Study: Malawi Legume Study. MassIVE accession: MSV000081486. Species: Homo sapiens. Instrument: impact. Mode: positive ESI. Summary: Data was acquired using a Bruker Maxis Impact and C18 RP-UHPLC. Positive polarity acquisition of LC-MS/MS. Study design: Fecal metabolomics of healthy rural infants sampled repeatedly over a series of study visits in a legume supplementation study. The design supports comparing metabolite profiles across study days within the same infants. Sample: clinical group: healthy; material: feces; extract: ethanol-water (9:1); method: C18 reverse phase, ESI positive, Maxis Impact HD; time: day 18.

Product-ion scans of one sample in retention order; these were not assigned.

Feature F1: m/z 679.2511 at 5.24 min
677.4469	6
659.0033	3
642.9960	3
634.1712	2
629.2111	3
619.4296	2
577.0521	2
550.1996	4
415.2688	3
367.1227	3
366.1404	33
366.0061	4
365.1356	100
365.0885	6
365.0561	2
351.2422	3
339.1082	3
338.1059	13
337.1032	68
337.0204	3
329.1837	2
317.0750	2
313.1402	3
279.2105	2
264.1398	3
261.2232	5
195.0566	3
145.0447	3

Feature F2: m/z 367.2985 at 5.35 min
365.3256	25
365.1820	3
365.1339	100
359.2028	3
344.0248	3
330.2160	3
296.1430	3
295.2328	3
284.0625	3
279.2226	3
252.9313	3
243.0535	3
199.2240	4
197.1364	3
183.9495	3
183.0791	3
179.0977	3
153.0937	3
145.0980	3
144.0863	3
135.1131	3
133.0660	3
124.1199	4
109.0955	3
85.0278	6
83.0796	2
83.0496	3
82.0743	3

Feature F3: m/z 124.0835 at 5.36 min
124.0863	100
113.9614	5
83.0624	7

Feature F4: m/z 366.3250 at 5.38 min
364.2578	53
349.2919	88
320.1393	53
311.2339	59
297.2593	69
289.9596	47
269.2394	59
259.0410	53
255.2032	51
253.1889	74
245.1845	59
238.9343	47
229.1950	47
227.1769	84
221.1131	55
214.1697	73
213.1075	57
212.1401	69
211.1488	49
186.9788	45
175.1154	55
165.0746	57
159.1182	100
158.1073	65
142.0758	65
137.1335	51
119.0830	69
81.0701	78

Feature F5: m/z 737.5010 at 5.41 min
737.5049	100
735.3933	2
733.5823	3
716.5286	3
707.6276	3
680.0526	3
626.3876	2
609.2336	3
604.3918	2
599.7129	2
575.7628	2
515.1130	2
486.8939	3
459.0800	2
447.2738	2
421.2538	2
415.2841	3
408.2085	2
383.1591	2
343.1705	2
307.0371	2
305.1185	2
279.1422	2
242.0676	2
233.0983	2
227.0989	2
225.9550	2
184.0750	2

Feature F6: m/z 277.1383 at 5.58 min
277.1380	100
226.0911	4
221.0307	4
219.0603	4
217.0375	5
209.1579	4
199.0433	5
196.1130	15
195.0117	7
188.9783	4
167.0240	7
156.0363	13
149.0159	9
147.1153	5
144.0008	5
138.0648	6
137.0602	28
135.1160	4
131.0895	5
131.0009	7
121.1112	5
112.9923	4
111.0265	5
109.0970	4
98.9751	4
95.0839	7
94.0721	5
93.0689	8

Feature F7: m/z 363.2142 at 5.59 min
363.2116	100
361.2416	2
361.2021	2
361.1599	4
345.1982	2
344.1636	3
341.8372	2
327.2726	3
291.0764	4
288.2282	2
287.1261	2
285.0667	2
277.1426	3
271.1029	2
253.1369	2
239.0942	4
236.1371	3
234.0460	2
225.0795	3
208.9895	3
175.1548	3
164.0811	6
164.0400	2
163.0723	3
151.0497	2
146.0178	3
139.1213	3
127.0555	2

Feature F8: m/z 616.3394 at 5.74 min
558.0157	57
540.0078	92
477.9948	41
475.9922	29
393.9724	58
351.9605	33
349.9597	23
332.9396	25
331.9543	38
313.2730	27
292.9216	26
291.9432	24
290.9286	22
289.9416	32
288.9294	25
287.9445	34
285.9541	21
274.9290	23
269.9382	48
267.9385	36
265.9424	37
248.9122	36
247.9306	34
246.9195	55
245.9384	100
244.9253	22
243.9399	35
186.9653	22

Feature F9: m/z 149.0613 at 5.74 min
149.0598	100
130.9602	1
130.0820	1
125.1464	1
110.0828	1
106.0366	2
105.0334	18
95.0474	2

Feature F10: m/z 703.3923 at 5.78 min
703.3911	100
670.3801	7
661.5441	9
655.3041	8
645.0067	9
644.0085	18
623.3439	7
613.0110	8
542.3445	8
541.3333	10
511.9069	7
483.0545	7
478.9687	8
467.3007	7
365.1340	23
340.9863	7
339.1182	7
337.1023	10
313.8922	9
298.3095	11
296.9529	9
270.9879	8
222.9361	7
187.1484	8
186.0778	14
166.0553	9
164.9224	9
123.0384	7

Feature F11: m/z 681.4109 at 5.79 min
663.3873	3
538.5175	3
435.1616	3
427.3006	3
414.1142	3
366.1388	24
365.1359	100
363.2183	3
358.9142	3
357.3024	6
339.1081	5
338.1083	25
337.1029	69
333.9055	3
331.1063	3
329.0150	3
324.0043	2
321.0706	3
313.0294	3
265.2557	6
247.2472	4
214.9759	2
192.9462	3
163.1469	2
137.1347	3
122.1025	3
121.0978	3
81.0748	3

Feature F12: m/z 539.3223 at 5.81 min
539.3210	100
520.4366	6
497.6951	8
493.5983	7
480.5329	6
478.0531	9
457.1665	6
456.2083	7
455.2391	6
452.0498	6
436.3270	6
405.2647	10
393.9198	8
377.2684	8
357.2806	10
313.1631	7
263.2371	6
229.9577	6
199.1525	6
189.1098	6
177.1630	7
146.9838	9
141.0869	6
130.0642	7
110.0291	6
105.0342	7
102.0086	7
87.0436	7

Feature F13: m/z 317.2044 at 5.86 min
298.3073	7
255.2935	2
202.0999	2
184.0476	2
150.0629	15
149.0596	100
148.0677	2
124.9361	2
105.0337	9

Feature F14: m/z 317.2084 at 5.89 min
317.2061	53
315.1573	3
261.1639	2
220.0010	2
153.0135	2
151.0622	4
150.1406	2
150.0628	33
149.0591	100
105.0320	11

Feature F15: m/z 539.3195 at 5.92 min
539.3182	100
508.0284	8
505.5281	8
490.6554	9
483.2464	36
467.3897	13
467.2020	9
449.1969	10
414.3183	9
399.1024	9
391.1060	8
351.1842	14
347.2561	8
347.1654	10
337.1082	11
334.9528	7
329.1511	8
328.0353	8
311.9113	9
279.0925	9
274.1303	8
268.0584	9
263.0531	9
219.9605	11
172.0450	8
162.1102	9
105.9970	10
104.1162	17

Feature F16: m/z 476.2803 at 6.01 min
476.2751	100
474.3667	8
474.2954	8
443.3538	8
440.3159	7
439.7487	11
435.3937	8
435.2345	8
434.2419	8
433.2332	74
416.2332	7
415.2177	17
404.0120	12
395.3628	8
364.9953	7
355.2258	7
338.2223	7
337.2729	11
337.0998	15
321.0605	8
313.2728	33
257.2422	7
240.1130	6
239.0404	8
214.9154	6
195.0025	11
164.1653	6
95.0832	8

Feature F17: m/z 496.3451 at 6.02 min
496.3395	37
475.3103	5
455.2286	8
446.5203	6
439.2474	5
437.2032	6
396.2376	5
360.0669	4
354.2765	6
313.2692	6
309.1218	5
281.3236	5
281.0301	4
252.1531	6
249.1076	5
239.2386	6
223.1765	7
218.0899	5
216.1167	6
204.9805	4
184.0733	100
175.1469	4
163.1140	4
139.1133	4
124.9984	8
105.0699	5
105.0472	6
81.0688	5

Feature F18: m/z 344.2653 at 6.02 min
342.2006	4
307.0964	4
299.2596	2
298.1245	4
199.1194	3
198.2201	3
195.0266	4
194.1145	3
190.1330	3
164.0809	6
163.0766	100
163.0072	5
143.0508	3
105.0342	14
84.0826	3
82.0709	4

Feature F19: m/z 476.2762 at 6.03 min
476.2793	100
473.8831	4
435.2289	3
434.2391	4
433.2350	50
419.2418	4
415.2327	7
383.3275	3
371.1938	3
371.0790	3
365.1385	4
356.1258	4
339.1882	4
337.2797	8
337.1160	4
328.8552	3
313.2726	7
245.0549	5
204.1625	3
197.0126	3
194.1161	3
185.1341	4
181.0427	3
165.0833	7
164.0142	3
149.1248	3
143.1080	5
85.0292	3

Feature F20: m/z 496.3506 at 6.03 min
479.3317	4
473.4547	6
439.1601	4
437.2002	7
428.4944	4
425.2559	6
408.0644	4
386.2697	4
373.2282	5
362.1478	5
321.2389	5
320.9031	4
313.2731	6
304.1901	4
277.1473	4
240.2460	5
231.0117	4
207.1749	4
203.1085	4
185.0713	4
184.0710	100
183.0897	4
168.0381	4
138.1344	4
133.0704	6
125.0093	4
95.0826	4
86.0972	5

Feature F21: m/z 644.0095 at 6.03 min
644.0119	100
641.3590	10
616.1635	6
590.0610	6
558.3340	10
556.1156	8
544.3143	7
539.1915	8
531.0434	14
482.1004	9
430.3587	10
401.1178	6
397.0348	6
363.2562	6
343.2260	21
306.1679	6
294.8764	7
249.0606	6
237.1703	6
220.0229	7
209.1347	6
195.0854	8
173.0327	7
133.0962	10
97.1047	8
86.9824	6
82.0668	7
81.0318	8

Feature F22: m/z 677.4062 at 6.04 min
677.4087	28
631.4012	4
579.2784	2
574.3668	3
574.1310	2
464.1140	2
439.3215	2
367.3732	2
366.1330	15
365.1355	100
365.0793	4
339.1185	3
338.1135	8
337.1048	48
337.0643	3
320.1846	2
299.2534	2
285.0820	2
283.0182	2
254.9999	2
249.0543	2
243.0949	2
173.0721	2
163.0738	5
109.1053	2

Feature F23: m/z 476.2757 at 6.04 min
476.2788	100
474.2502	5
473.3456	7
473.2564	5
444.0496	5
435.0859	7
434.2368	14
433.2773	7
433.2329	34
420.2458	5
385.2921	5
355.2079	6
339.2834	6
338.2798	6
337.2760	6
325.1886	5
323.1651	4
314.2840	12
313.2773	6
304.8289	4
289.1539	4
285.2423	4
226.1116	5
202.1246	5
193.0649	5
191.1018	6
185.0672	5
179.9782	5

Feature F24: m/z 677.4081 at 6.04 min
677.4122	20
660.7751	3
656.0063	3
646.5171	3
631.4039	9
537.4877	6
527.1015	3
491.2611	3
379.2031	3
379.1487	2
366.1398	15
365.1940	3
365.1363	100
365.0823	4
353.8337	2
353.0896	2
338.1039	9
337.1006	30
337.0635	2
330.2203	2
306.8130	4
280.2684	3
243.0903	2
223.0806	2
175.0368	3
119.0828	3
104.1059	2
81.0693	2

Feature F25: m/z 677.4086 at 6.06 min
677.4075	22
675.5135	3
675.3721	3
631.4078	4
600.8219	3
573.3610	3
538.5173	4
537.4830	3
514.0928	2
497.1971	3
476.2777	4
463.2365	2
371.2622	3
366.1383	17
365.1368	100
338.1089	14
337.1018	53
336.1524	3
297.1992	3
260.2729	2
245.7262	3
224.1025	2
190.0746	3
183.9923	3
163.0912	2
140.9520	2
90.9769	3
82.9495	3

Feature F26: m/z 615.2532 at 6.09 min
595.7906	8
559.3995	8
558.3109	9
534.2899	10
502.7768	9
501.3723	7
485.2419	9
477.9904	11
342.8954	7
338.1130	29
337.1056	100
337.0656	8
315.2872	8
313.2825	7
308.0153	8
290.9257	9
285.9498	24
281.1899	7
274.9341	11
272.9483	7
248.9146	9
246.9207	12
245.9305	10
244.9268	8
243.9407	11
203.0888	7
173.0976	9
135.0824	7

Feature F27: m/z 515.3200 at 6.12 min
515.3198	100
513.4893	3
513.2994	2
498.2094	2
491.0648	2
488.2823	2
486.1483	3
476.1192	2
475.2272	2
466.2940	2
459.2452	5
457.2281	2
455.2710	2
409.2230	2
398.2430	2
375.0898	2
358.7064	2
325.8457	2
307.1926	2
295.1187	2
261.1661	2
257.1635	3
242.2806	2
237.1601	2
194.8609	2
174.0266	2
104.1057	2
86.0986	2

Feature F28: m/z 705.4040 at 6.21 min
705.4052	100
703.5815	3
702.8958	2
694.5621	2
658.4369	2
644.0460	2
644.0022	4
610.3369	2
565.2595	3
544.3553	3
543.3549	4
479.2899	2
420.9246	1
409.2227	2
366.1353	4
365.1356	16
360.9722	2
360.3319	1
360.2886	1
337.1133	1
318.7738	2
266.8795	2
259.0988	2
237.1055	2
213.0947	1
184.0713	7
137.0990	1
124.9955	3

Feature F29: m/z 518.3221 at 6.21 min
518.3182	100
487.4908	5
460.2448	8
459.2461	52
434.0942	6
427.9892	4
423.2790	6
420.2264	4
417.0544	5
402.3165	6
361.6774	5
361.1853	4
359.3196	6
341.3009	6
337.1003	4
313.2731	8
313.2212	4
285.2842	4
282.2568	5
267.2715	6
265.2419	5
242.2803	4
197.1205	5
184.0733	28
146.9808	16
145.0957	4
104.1088	16
86.0947	4

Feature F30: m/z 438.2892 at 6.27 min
436.2290	17
436.1582	22
435.5269	15
422.2854	16
417.0975	22
410.1741	23
399.0678	19
395.2544	16
391.9831	20
381.1670	28
371.2052	29
352.9426	17
338.0537	20
299.2695	18
299.2539	21
286.2998	18
284.3034	46
280.0092	17
268.2993	23
266.2857	100
216.0630	15
177.1472	15
177.0847	26
148.1206	21
148.0615	19
147.1166	16
115.0780	24
115.0526	21
